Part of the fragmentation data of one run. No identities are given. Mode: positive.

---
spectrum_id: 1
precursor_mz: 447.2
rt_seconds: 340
mzs: [447.2, 429.2, 309.3, 156.1, 150.1, 385.3, 221.1, 354.8, 401.8, 239.1, 299.2, 330.5, 143.8, 162.8, 199.1, 192.1, 363.1, 376.9, 145.1, 291.0, 366.0, 309.3, 341.4, 319.6, 345.1, 411.9, 193.1, 341.2, 420.3, 112.4, 160.9, 210.1, 303.6, 387.2, 399.4, 419.3]
intensities: [100, 49, 32, 27, 26, 26, 25, 25, 25, 24, 24, 24, 23, 23, 23, 23, 23, 23, 22, 22, 22, 21, 21, 21, 21, 21, 20, 20, 20, 20, 20, 20, 20, 20, 20, 20]

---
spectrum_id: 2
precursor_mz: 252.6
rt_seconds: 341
mzs: [234.9, 108.1, 252.9, 162.4, 214.9, 109.0, 183.1, 174.1, 149.1, 236.9, 178.9, 207.1, 49.9, 126.1, 139.0, 198.9, 113.7, 159.8, 175.0, 121.0, 217.9, 129.0, 200.9, 236.0, 194.0, 204.1, 208.9, 216.9, 113.0, 221.0, 168.9, 180.9, 120.0, 155.0, 235.5, 53.3]
intensities: [100, 63, 61, 60, 54, 53, 53, 52, 49, 49, 47, 46, 44, 44, 44, 44, 43, 40, 40, 39, 39, 38, 38, 38, 38, 37, 37, 37, 35, 35, 34, 34, 33, 31, 31, 30]

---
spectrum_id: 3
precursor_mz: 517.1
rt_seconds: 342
mzs: [130.1, 259.1, 209.5, 302.1, 114.4, 447.3, 339.5, 515.1, 373.2, 348.5, 152.1, 240.1, 177.1, 81.9, 223.1, 226.1, 419.2, 155.3, 509.0, 141.0, 356.9, 243.1, 251.1, 436.9, 279.1, 280.1, 54.4, 196.8, 288.1, 299.0, 304.9, 347.6, 352.9, 429.0, 267.1, 141.1]
intensities: [100, 43, 37, 35, 34, 33, 32, 30, 29, 28, 28, 28, 27, 26, 26, 26, 26, 26, 26, 25, 25, 24, 24, 23, 23, 22, 21, 21, 21, 21, 21, 21, 21, 21, 20, 19]

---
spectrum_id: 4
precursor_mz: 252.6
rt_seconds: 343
mzs: [216.9, 235.0, 46.3, 234.9, 212.9, 213.1, 194.9, 207.0, 236.9, 65.6, 217.9, 100.1, 171.0, 236.0, 96.9, 118.9, 176.0, 198.9, 203.9, 119.1, 252.9, 231.7, 168.9, 176.9, 158.9, 243.0, 199.0, 237.1, 47.5, 218.6, 131.4, 162.9, 161.5]
intensities: [100, 38, 30, 28, 23, 22, 21, 21, 21, 20, 20, 20, 20, 19, 19, 19, 17, 17, 16, 16, 16, 15, 14, 14, 14, 13, 12, 10, 7, 7, 6, 6, 5]

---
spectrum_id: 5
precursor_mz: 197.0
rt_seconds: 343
mzs: [175.0, 157.0, 139.0, 121.0, 82.4, 134.0, 122.9, 176.0, 157.0, 118.0, 121.9, 134.9, 140.0, 103.2, 151.1, 50.6, 74.1, 109.0, 168.9, 50.4, 119.1, 193.0, 194.9, 141.0, 87.4, 115.4, 182.9, 102.9, 126.0, 174.3, 169.0, 131.1, 159.0, 45.8, 153.0, 142.1]
intensities: [100, 98, 75, 59, 48, 44, 42, 41, 39, 38, 38, 38, 37, 36, 36, 35, 35, 35, 34, 33, 33, 32, 32, 31, 30, 30, 30, 29, 29, 29, 28, 27, 27, 25, 22, 21]

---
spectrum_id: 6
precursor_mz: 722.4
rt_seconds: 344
mzs: [159.1, 158.1, 303.7, 102.1, 98.6, 405.0, 482.2, 688.1, 113.1, 498.8, 58.8, 126.1, 116.1, 524.8, 124.9, 160.1, 191.1, 335.1, 486.8, 227.0, 353.1, 580.9, 95.1, 239.1, 404.1, 421.1, 443.9, 469.1, 620.9, 262.1, 450.2, 452.8, 131.8, 606.3, 158.1, 261.1]
intensities: [100, 71, 53, 53, 51, 48, 48, 47, 46, 45, 41, 41, 40, 40, 39, 37, 36, 36, 35, 34, 34, 34, 34, 33, 33, 33, 33, 33, 33, 32, 31, 31, 30, 30, 29, 29]

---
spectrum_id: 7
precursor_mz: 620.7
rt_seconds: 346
mzs: [460.1, 274.2, 393.6, 379.1, 464.1, 356.6, 440.1, 557.8, 329.6, 409.1, 340.1, 368.9, 517.7, 322.1, 106.1, 209.1, 151.0, 70.4, 215.1, 399.1, 465.1, 243.1, 437.5, 300.9, 363.1, 109.0, 374.1, 517.2, 518.2, 251.1, 255.7, 289.9, 462.1, 190.0, 484.8, 273.1]
intensities: [100, 48, 42, 40, 40, 37, 37, 37, 37, 35, 34, 34, 34, 33, 33, 33, 31, 30, 30, 30, 30, 29, 29, 29, 29, 28, 27, 27, 27, 27, 27, 27, 27, 26, 26, 25]

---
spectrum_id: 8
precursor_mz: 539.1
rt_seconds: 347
mzs: [279.1, 176.0, 274.5, 338.9, 367.5, 235.1, 363.0, 386.5, 95.0, 339.5, 330.5, 102.1, 400.9, 348.5, 359.0, 376.6, 320.9, 286.9, 292.5, 438.8, 165.1, 189.1, 251.1, 387.0, 411.9, 454.9, 243.1, 395.5, 243.1, 337.9, 353.8, 206.2, 247.9, 439.0, 121.1, 341.9]
intensities: [100, 80, 55, 53, 53, 52, 50, 49, 48, 45, 44, 43, 43, 42, 42, 42, 41, 40, 40, 40, 39, 37, 37, 37, 37, 36, 35, 35, 34, 34, 34, 34, 34, 34, 33, 33]

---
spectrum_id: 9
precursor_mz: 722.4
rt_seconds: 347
mzs: [283.1, 113.1, 261.1, 326.4, 659.7, 569.1, 203.0, 417.2, 559.3, 592.1, 158.1, 405.9, 229.2, 198.1, 562.2, 568.9, 531.3, 484.4, 503.1, 208.1, 344.0, 428.8, 313.0, 561.2, 568.1, 424.8, 319.1, 621.4, 655.3, 698.4, 388.1, 419.1, 318.1, 158.1, 403.1, 158.1]
intensities: [100, 63, 62, 60, 56, 54, 53, 53, 53, 52, 49, 49, 48, 46, 44, 44, 43, 42, 42, 41, 41, 41, 40, 39, 39, 38, 37, 37, 37, 37, 36, 36, 33, 32, 31, 27]

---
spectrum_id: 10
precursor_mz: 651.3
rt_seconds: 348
mzs: [215.1, 455.2, 120.1, 146.1, 243.1, 216.1, 279.1, 61.3, 118.1, 435.1, 106.1, 214.1, 433.3, 456.1, 526.3, 387.1, 279.2, 162.1, 489.3, 495.0, 498.8, 626.2, 627.2, 146.1, 217.1, 261.1, 267.1, 276.9, 358.2, 46.4, 227.1, 501.0, 585.2, 167.1, 401.0, 536.2]
intensities: [100, 78, 54, 44, 33, 29, 27, 27, 26, 25, 24, 24, 24, 24, 24, 23, 23, 22, 22, 22, 22, 22, 22, 21, 21, 21, 21, 21, 21, 20, 20, 20, 20, 19, 19, 19]

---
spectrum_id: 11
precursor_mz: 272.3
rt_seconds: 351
mzs: [201.1, 168.9, 106.1, 221.6, 201.0, 242.9, 202.1, 140.1, 198.9, 137.0, 158.9, 272.3, 179.0, 183.1, 237.1, 133.1, 150.9, 234.1, 244.9, 194.9, 168.7, 125.8, 171.0, 135.1, 192.9, 121.0, 264.1, 110.6]
intensities: [100, 62, 61, 59, 56, 56, 52, 48, 48, 47, 47, 47, 46, 46, 43, 38, 38, 37, 37, 34, 32, 30, 30, 26, 22, 13, 9, 6]

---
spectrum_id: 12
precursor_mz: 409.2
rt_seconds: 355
mzs: [409.2, 266.9, 375.0, 185.6, 319.1, 335.8, 183.1, 352.9, 401.8, 355.9, 158.6, 217.0, 230.9, 277.9, 335.4, 314.9, 263.0, 277.8, 374.5, 105.1, 171.9, 269.1, 306.5, 367.0, 164.9, 172.9, 270.1, 175.6, 289.1, 306.0, 106.1, 167.1, 204.2, 141.0, 381.1, 158.1]
intensities: [100, 16, 14, 13, 13, 13, 11, 11, 11, 11, 11, 11, 11, 11, 11, 10, 10, 10, 10, 10, 10, 10, 10, 10, 9, 9, 9, 9, 9, 9, 9, 9, 9, 9, 9, 9]

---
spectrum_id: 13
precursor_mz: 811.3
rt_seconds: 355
mzs: [425.1, 426.1, 427.1, 206.8, 159.8, 270.2, 288.2, 255.0, 428.1, 375.9, 415.4, 91.0, 409.7, 62.1, 199.0, 410.2, 192.4, 488.0, 647.2, 207.9, 505.1, 404.8, 158.1, 356.9, 429.2, 173.6, 309.0, 571.1, 428.2, 564.9, 612.1, 626.1, 162.2, 326.5, 428.2, 445.0]
intensities: [100, 54, 17, 8, 8, 6, 6, 6, 6, 6, 6, 6, 5, 5, 5, 5, 5, 5, 5, 5, 5, 5, 4, 4, 4, 4, 4, 4, 4, 4, 4, 4, 4, 4, 4, 4]

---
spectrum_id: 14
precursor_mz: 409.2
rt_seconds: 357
mzs: [409.2, 289.1, 155.5, 321.2, 188.5, 171.4, 177.8, 119.0, 165.0, 144.9, 139.0, 149.0, 173.5, 192.2, 117.1, 203.0, 323.1, 325.0, 266.0, 367.3, 312.1, 337.1, 161.0, 357.6, 213.1, 113.6, 203.0, 101.0, 151.0, 269.1, 255.1, 267.0, 324.9, 337.0, 93.1, 171.0]
intensities: [100, 6, 6, 6, 6, 5, 5, 5, 5, 5, 5, 5, 5, 5, 5, 5, 5, 5, 4, 4, 4, 4, 4, 4, 4, 4, 4, 4, 4, 4, 4, 4, 4, 4, 4, 4]

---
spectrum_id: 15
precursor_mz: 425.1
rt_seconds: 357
mzs: [279.1, 195.0, 357.2, 322.0, 187.0, 247.1, 167.0, 207.1, 155.1, 244.0, 335.0, 283.2, 290.9, 306.8, 95.1, 380.0, 173.0, 222.9, 258.9, 306.9, 76.5, 177.1, 267.2, 285.0, 274.6, 301.5, 251.1, 361.1, 135.0, 176.1, 341.1, 262.9, 296.9, 336.9, 393.7, 84.9]
intensities: [100, 69, 63, 60, 56, 54, 53, 53, 52, 52, 51, 50, 49, 49, 48, 48, 47, 47, 47, 47, 44, 43, 42, 42, 41, 41, 40, 40, 39, 39, 39, 37, 37, 37, 37, 36]

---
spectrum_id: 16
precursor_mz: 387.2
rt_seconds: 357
mzs: [105.1, 121.1, 106.1, 103.1, 57.2, 321.4, 289.1, 171.9, 251.1, 99.0, 73.8, 105.1, 119.0, 50.6, 80.7, 71.7, 122.1, 53.9, 157.7, 91.1, 277.3, 93.1, 310.9, 86.6, 217.1, 274.0, 347.9, 61.0, 264.8, 331.9, 52.1, 309.0, 317.9, 324.9, 293.6, 274.9]
intensities: [100, 19, 13, 12, 9, 8, 8, 8, 7, 7, 7, 6, 6, 6, 6, 6, 6, 6, 6, 6, 5, 5, 5, 5, 5, 5, 5, 5, 5, 5, 4, 4, 4, 4, 4, 4]

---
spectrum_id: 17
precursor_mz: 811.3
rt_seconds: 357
mzs: [425.1, 426.1, 427.1, 302.8, 414.3, 255.4, 272.9, 441.2, 124.7, 428.1, 307.7, 419.6, 428.5, 564.2, 597.4, 409.8, 586.2, 234.5, 314.1, 431.2, 811.5, 213.5, 307.1, 422.8, 454.0, 482.7, 380.6, 387.1, 623.8, 672.7, 157.0, 571.9, 137.8, 480.1, 495.1, 570.7]
intensities: [100, 42, 25, 8, 8, 7, 7, 6, 6, 6, 6, 5, 5, 5, 5, 5, 5, 5, 5, 5, 5, 4, 4, 4, 4, 4, 4, 4, 4, 4, 4, 4, 4, 4, 4, 4]

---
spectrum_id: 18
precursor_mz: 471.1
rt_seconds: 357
mzs: [409.2, 133.8, 304.9, 186.0, 184.2, 161.0, 289.4, 413.3, 226.0, 251.1, 316.9, 125.0, 209.8, 241.9, 166.1, 203.0, 337.1, 410.2, 185.0, 209.1, 246.1, 408.2, 413.9, 162.0, 105.1, 180.1, 424.1, 219.0, 307.0, 279.1, 420.9, 428.8, 444.1, 131.6, 445.3, 352.1]
intensities: [100, 57, 56, 55, 54, 48, 48, 48, 46, 45, 45, 44, 43, 42, 41, 41, 41, 40, 39, 38, 38, 37, 37, 36, 35, 35, 35, 33, 32, 30, 30, 30, 30, 28, 28, 27]

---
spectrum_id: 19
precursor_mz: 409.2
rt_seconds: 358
mzs: [409.2, 120.8, 407.6, 279.1, 274.9, 173.0, 314.4, 368.9, 179.1, 231.0, 194.9, 204.6, 251.1, 219.9, 231.0, 291.1, 310.6, 314.9, 317.0, 205.1, 331.9, 374.0, 381.4, 111.9, 280.5, 330.5, 342.9, 364.0, 99.0, 157.1, 228.0, 104.9, 228.0, 281.1, 289.1, 317.2]
intensities: [100, 15, 14, 13, 13, 12, 12, 12, 12, 12, 11, 11, 11, 11, 11, 11, 11, 11, 11, 10, 10, 10, 10, 10, 10, 10, 10, 10, 10, 10, 10, 10, 10, 10, 10, 10]

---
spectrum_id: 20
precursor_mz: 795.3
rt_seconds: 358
mzs: [409.2, 410.2, 225.7, 417.1, 184.1, 506.0, 259.1, 329.1, 464.8, 409.6, 241.2, 79.9, 263.0, 705.7, 158.1, 411.2, 553.1, 280.4, 318.1, 583.1, 291.3, 686.7, 371.2, 427.2, 548.9, 663.7, 684.7, 192.1, 655.7, 315.2, 621.0, 113.8, 608.8, 277.1, 411.2, 581.1]
intensities: [100, 61, 21, 21, 20, 20, 19, 19, 19, 18, 17, 17, 16, 16, 16, 16, 16, 15, 15, 15, 14, 14, 13, 13, 13, 13, 13, 12, 12, 11, 11, 11, 11, 11, 11, 11]

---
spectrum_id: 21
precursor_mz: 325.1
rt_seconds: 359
mzs: [251.1, 279.1, 237.1, 178.1, 207.1, 205.1, 233.1, 179.1, 119.3, 283.1, 181.1, 66.8, 176.1, 207.9, 213.1, 53.2, 62.1, 203.8, 222.2, 112.9, 159.0, 160.1, 206.1, 279.1, 141.1, 167.1, 191.1, 204.9, 237.1, 138.8, 234.1, 237.1, 281.1, 88.2, 107.6, 135.6]
intensities: [100, 83, 70, 67, 64, 58, 39, 38, 28, 28, 27, 25, 25, 25, 24, 24, 24, 23, 23, 23, 23, 23, 23, 22, 22, 22, 22, 22, 22, 21, 21, 21, 21, 21, 21, 21]

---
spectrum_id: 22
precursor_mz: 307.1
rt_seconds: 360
mzs: [279.1, 280.1, 152.1, 178.1, 212.0, 176.1, 237.1, 236.0, 181.1, 251.1, 177.1, 238.1, 179.1, 205.1, 223.1, 212.1, 250.1, 195.1, 207.9, 211.0, 240.0, 143.4, 209.5, 197.1, 233.1, 198.7, 289.1, 55.3, 67.5, 153.1, 165.1, 74.9, 213.1, 51.6, 55.4, 281.1]
intensities: [100, 24, 23, 21, 19, 19, 15, 15, 11, 10, 10, 10, 10, 9, 9, 9, 8, 8, 8, 8, 8, 8, 8, 7, 7, 7, 7, 7, 7, 7, 7, 7, 7, 6, 6, 6]

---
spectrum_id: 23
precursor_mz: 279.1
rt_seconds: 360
mzs: [279.1, 178.1, 206.1, 237.1, 252.1, 195.1, 69.6, 244.9, 222.1, 166.1, 217.9, 149.9, 208.0, 162.9, 212.1, 176.1, 209.1, 225.1, 268.9, 165.1, 239.9, 268.0, 98.0, 178.1, 200.9, 221.1, 118.6, 134.9, 191.1, 192.1, 251.1, 155.0, 157.0, 179.1, 183.9, 249.9]
intensities: [100, 35, 35, 31, 30, 27, 26, 26, 25, 24, 24, 23, 23, 22, 22, 21, 21, 21, 21, 21, 21, 21, 20, 20, 20, 20, 19, 19, 19, 19, 19, 18, 18, 18, 18, 18]

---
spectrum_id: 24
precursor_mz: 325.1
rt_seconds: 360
mzs: [251.1, 178.1, 122.6, 48.9, 167.1, 165.1, 187.2, 213.2, 279.1, 142.0, 275.9, 141.4, 89.8, 154.1, 206.1, 240.0, 141.0, 146.1, 195.1, 223.1, 239.0, 205.1, 112.6, 153.1, 179.1, 237.1, 117.1, 261.1, 265.0, 317.2, 304.9, 314.9, 237.0, 266.1, 176.1, 252.1]
intensities: [100, 55, 50, 43, 43, 42, 42, 41, 41, 39, 39, 38, 37, 37, 36, 36, 35, 35, 35, 35, 35, 34, 33, 33, 33, 33, 32, 32, 31, 31, 31, 31, 30, 30, 29, 29]

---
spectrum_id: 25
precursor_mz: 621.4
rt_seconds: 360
mzs: [621.4, 162.0, 511.0, 398.8, 495.9, 465.3, 505.8, 307.1, 429.8, 527.8, 174.1, 299.9, 423.0, 575.8, 293.1, 402.0, 255.1, 289.1, 419.8, 282.0, 158.1, 359.0, 292.9, 295.1, 166.5, 396.2, 409.2, 472.0, 317.0, 433.7, 481.3, 615.2, 275.1, 500.8, 524.9, 498.8]
intensities: [100, 42, 37, 33, 31, 30, 29, 28, 28, 28, 28, 28, 28, 28, 26, 25, 24, 24, 24, 23, 22, 22, 21, 21, 20, 20, 20, 20, 19, 19, 18, 18, 17, 15, 15, 15]

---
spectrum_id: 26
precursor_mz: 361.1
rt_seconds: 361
mzs: [236.9, 217.0, 320.9, 249.7, 341.0, 307.1, 251.0, 279.1, 328.1, 290.9, 309.9, 270.9, 222.9, 238.9, 272.9, 237.8, 282.9, 308.9, 209.1, 280.5, 206.1, 353.1, 313.9, 340.9, 241.0, 265.0, 181.9, 328.5]
intensities: [100, 55, 52, 49, 48, 46, 42, 42, 41, 39, 39, 37, 36, 34, 33, 31, 31, 27, 24, 22, 21, 21, 20, 20, 18, 14, 11, 11]

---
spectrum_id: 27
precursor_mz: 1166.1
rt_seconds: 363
mzs: [245.1, 246.1, 201.0, 990.2, 84.8, 122.0, 1146.2, 247.0, 247.1, 876.8, 159.0, 611.7, 606.2, 741.2, 1009.1, 897.1, 360.1, 991.2, 172.2, 919.1, 585.1, 982.7, 250.1, 951.5, 401.3, 757.2, 182.4, 243.1, 944.0, 1166.3, 685.1, 805.1, 945.0, 131.7, 273.1, 729.0]
intensities: [100, 48, 23, 22, 22, 21, 21, 21, 20, 19, 18, 17, 16, 16, 16, 16, 16, 16, 15, 15, 14, 14, 14, 14, 13, 13, 13, 12, 12, 12, 12, 12, 12, 12, 10, 10]

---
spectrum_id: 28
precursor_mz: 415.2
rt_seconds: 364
mzs: [279.1, 321.0, 383.5, 254.8, 120.2, 263.1, 252.1, 110.1, 141.0, 255.9, 292.5, 352.9, 221.1, 111.1, 353.9, 185.0, 240.0, 265.1, 415.2, 336.9, 277.5, 291.1, 309.1, 137.6, 290.9, 297.1, 369.9, 190.1, 151.0, 201.1, 225.0, 238.9, 338.1, 379.9, 399.0, 330.1]
intensities: [100, 14, 13, 13, 12, 12, 12, 11, 11, 11, 11, 11, 11, 10, 10, 10, 10, 10, 10, 9, 9, 9, 9, 8, 8, 8, 8, 8, 8, 8, 8, 8, 7, 7, 7, 7]

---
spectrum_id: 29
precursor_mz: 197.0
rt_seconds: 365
mzs: [175.0, 157.0, 194.0, 121.9, 125.6, 57.5, 171.0, 94.9, 137.3, 141.0, 150.1, 134.9, 65.6, 127.6, 159.0, 86.1, 139.0, 193.0, 123.0, 177.0, 144.0, 156.9, 142.7, 86.5, 121.0, 177.5]
intensities: [100, 64, 44, 39, 38, 36, 34, 32, 32, 32, 32, 32, 27, 26, 24, 23, 20, 20, 20, 19, 17, 16, 14, 13, 13, 8]

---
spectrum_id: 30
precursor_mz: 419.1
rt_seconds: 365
mzs: [280.1, 279.1, 110.1, 281.1, 263.1, 305.8, 142.8, 361.4, 123.5, 363.4, 203.0, 237.1, 191.1, 378.8, 58.6, 177.0, 204.5, 392.8, 199.0, 70.7, 236.1, 238.8, 241.2, 250.1, 326.0, 335.9, 339.2, 204.0, 207.1, 220.1, 240.9, 266.1, 192.1, 217.1, 267.9, 417.2]
intensities: [100, 74, 44, 43, 42, 32, 31, 31, 29, 29, 26, 26, 25, 25, 25, 25, 25, 25, 25, 24, 24, 24, 24, 24, 24, 24, 24, 23, 23, 23, 23, 23, 23, 23, 23, 23]

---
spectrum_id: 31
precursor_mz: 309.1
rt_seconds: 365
mzs: [281.1, 263.1, 218.1, 245.1, 219.1, 191.1, 266.1, 225.1, 62.3, 85.4, 189.1, 178.1, 265.1, 253.1, 292.1, 309.1, 176.9, 282.1, 181.1, 179.1, 239.0, 217.1, 239.1, 183.5, 156.1, 54.0, 237.1, 149.0, 195.0, 212.9, 177.1, 180.1, 185.1, 224.4, 294.0, 141.1]
intensities: [100, 60, 50, 46, 42, 41, 36, 33, 28, 28, 27, 26, 26, 25, 25, 25, 25, 25, 24, 24, 24, 23, 23, 23, 22, 22, 22, 21, 21, 21, 20, 20, 20, 20, 20, 20]

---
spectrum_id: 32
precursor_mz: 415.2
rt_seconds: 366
mzs: [279.1, 99.1, 270.7, 272.5, 271.5, 191.1, 265.1, 201.5, 129.1, 219.1, 365.1, 237.1, 385.1, 110.1, 113.7, 243.6, 253.1, 415.2, 117.0, 280.1, 89.3, 110.1, 233.1, 263.1, 291.1, 381.9, 77.2, 178.1, 296.7, 372.1, 211.1, 270.9, 274.9, 84.1, 241.0, 297.3]
intensities: [100, 19, 18, 17, 17, 17, 17, 16, 15, 15, 15, 15, 15, 14, 14, 14, 14, 14, 13, 13, 13, 13, 13, 13, 13, 12, 12, 12, 12, 12, 11, 11, 11, 11, 11, 11]

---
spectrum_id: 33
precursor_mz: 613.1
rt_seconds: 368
mzs: [585.1, 498.1, 514.1, 515.1, 469.1, 542.1, 570.1, 543.1, 571.1, 279.1, 470.1, 555.1, 497.1, 499.1, 513.1, 572.1, 586.1, 500.1, 289.0, 486.1, 585.8, 567.1, 567.1, 362.1, 554.1, 587.1, 300.1, 496.1, 526.1, 355.8, 507.1, 527.1, 129.7, 290.0, 468.1, 532.1]
intensities: [100, 97, 94, 75, 67, 54, 50, 49, 49, 47, 43, 42, 42, 37, 34, 31, 29, 28, 28, 28, 27, 27, 27, 26, 25, 25, 24, 23, 23, 22, 22, 22, 21, 21, 21, 20]

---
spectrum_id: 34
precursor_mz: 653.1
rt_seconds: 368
mzs: [653.1, 488.0, 400.0, 354.1, 459.8, 290.2, 564.0, 526.5, 597.6, 247.1, 259.3, 525.1, 394.7, 588.1, 625.0, 379.1, 585.1, 438.8, 455.3, 480.1, 514.1, 520.8, 630.1, 653.2, 318.6, 552.9, 616.3, 231.0, 280.0, 515.1, 545.3, 394.4, 504.7, 507.1, 584.9, 599.1]
intensities: [100, 16, 15, 14, 14, 13, 13, 12, 12, 12, 12, 12, 12, 12, 12, 12, 12, 11, 11, 11, 11, 11, 11, 11, 10, 10, 10, 10, 9, 9, 9, 9, 9, 9, 9, 9]

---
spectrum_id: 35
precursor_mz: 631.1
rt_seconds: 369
mzs: [585.1, 543.1, 586.1, 497.1, 515.1, 525.1, 542.1, 97.5, 462.9, 500.1, 560.3, 265.1, 542.1, 550.4, 514.1, 291.1, 307.1, 587.2, 542.0, 370.2, 373.1, 435.1, 581.1, 279.1, 419.5, 470.1, 497.1, 525.1, 543.1, 448.9, 545.1, 237.1, 553.1, 572.8, 462.8, 513.3]
intensities: [100, 27, 27, 23, 23, 20, 20, 17, 17, 15, 15, 14, 14, 14, 14, 13, 13, 13, 13, 13, 13, 12, 12, 12, 12, 12, 12, 12, 12, 12, 12, 11, 11, 11, 11, 11]

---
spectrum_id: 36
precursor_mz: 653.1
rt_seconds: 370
mzs: [653.1, 513.2, 414.8, 254.1, 519.1, 585.1, 528.8, 303.0, 538.4, 602.1, 609.1, 653.2, 513.1, 514.1, 628.1, 442.8, 571.1, 265.0, 395.0, 538.8, 597.1, 563.8, 625.1, 650.4, 437.3, 591.1, 279.1, 420.2, 583.1, 574.8, 422.8, 584.0, 449.2, 363.2, 542.8, 559.8]
intensities: [100, 32, 31, 31, 31, 29, 28, 26, 26, 26, 26, 26, 25, 25, 24, 24, 24, 23, 23, 23, 22, 22, 22, 22, 21, 21, 20, 19, 19, 19, 18, 18, 18, 17, 17, 17]

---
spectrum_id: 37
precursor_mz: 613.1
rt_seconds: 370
mzs: [279.1, 585.1, 514.1, 497.1, 570.1, 515.1, 542.1, 571.1, 586.1, 469.1, 265.0, 543.1, 570.2, 499.1, 548.3, 469.1, 478.1, 516.1, 567.1, 473.1, 587.1, 537.1, 205.1, 321.7, 500.1, 568.1, 308.1, 334.1, 524.1, 585.3, 208.6, 251.1, 182.3, 289.0, 545.1, 537.2]
intensities: [100, 80, 79, 63, 54, 51, 50, 41, 40, 35, 31, 30, 27, 24, 24, 24, 24, 24, 24, 23, 23, 22, 22, 21, 21, 20, 20, 20, 20, 20, 19, 19, 19, 19, 19, 19]

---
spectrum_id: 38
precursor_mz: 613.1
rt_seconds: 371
mzs: [514.1, 585.1, 499.1, 497.1, 586.1, 543.1, 469.1, 511.1, 513.1, 570.1, 499.1, 542.1, 572.1, 485.1, 349.0, 307.1, 515.1, 186.1, 291.1, 446.0, 567.1, 457.1, 487.1, 218.1, 345.2, 525.2, 123.1, 544.1, 257.0, 540.1, 237.4, 238.0, 380.4, 116.0, 281.1, 500.1]
intensities: [100, 81, 77, 67, 63, 54, 51, 45, 45, 43, 40, 40, 40, 38, 38, 36, 35, 34, 34, 34, 34, 34, 34, 33, 33, 32, 31, 31, 31, 31, 30, 30, 30, 29, 29, 29]

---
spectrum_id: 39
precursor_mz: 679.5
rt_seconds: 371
mzs: [679.5, 458.8, 226.9, 547.8, 130.0, 623.5, 158.1, 426.6, 436.6, 275.1, 279.1, 526.7, 199.9, 55.1, 229.1, 97.8, 530.1, 440.1, 466.8, 553.1, 359.1, 677.1, 572.4, 603.0, 436.3, 478.3, 548.8, 624.2, 361.1, 578.8, 355.1, 487.3, 156.6, 388.8, 679.2, 409.2]
intensities: [100, 21, 21, 21, 20, 19, 19, 19, 19, 18, 18, 18, 18, 18, 18, 17, 17, 17, 17, 17, 16, 16, 16, 16, 15, 15, 15, 15, 14, 14, 14, 14, 13, 13, 13, 13]

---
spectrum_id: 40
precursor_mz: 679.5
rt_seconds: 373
mzs: [679.5, 228.4, 470.1, 619.0, 366.1, 261.1, 490.3, 372.8, 603.4, 500.1, 481.0, 514.3, 167.1, 391.1, 476.1, 482.9, 237.9, 677.1, 677.4, 307.1, 312.9, 335.5, 574.1, 623.6, 655.1, 202.1, 283.1, 290.1, 636.8, 404.8, 676.7, 679.1, 241.1, 673.7, 679.5, 312.9]
intensities: [100, 31, 29, 27, 25, 25, 25, 24, 23, 22, 21, 20, 20, 20, 20, 20, 19, 19, 19, 19, 19, 19, 17, 17, 17, 15, 15, 15, 15, 14, 13, 13, 12, 11, 10, 10]

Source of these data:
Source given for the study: Actinomyces
MS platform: maXis
Data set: ICBG Stuffs Upload
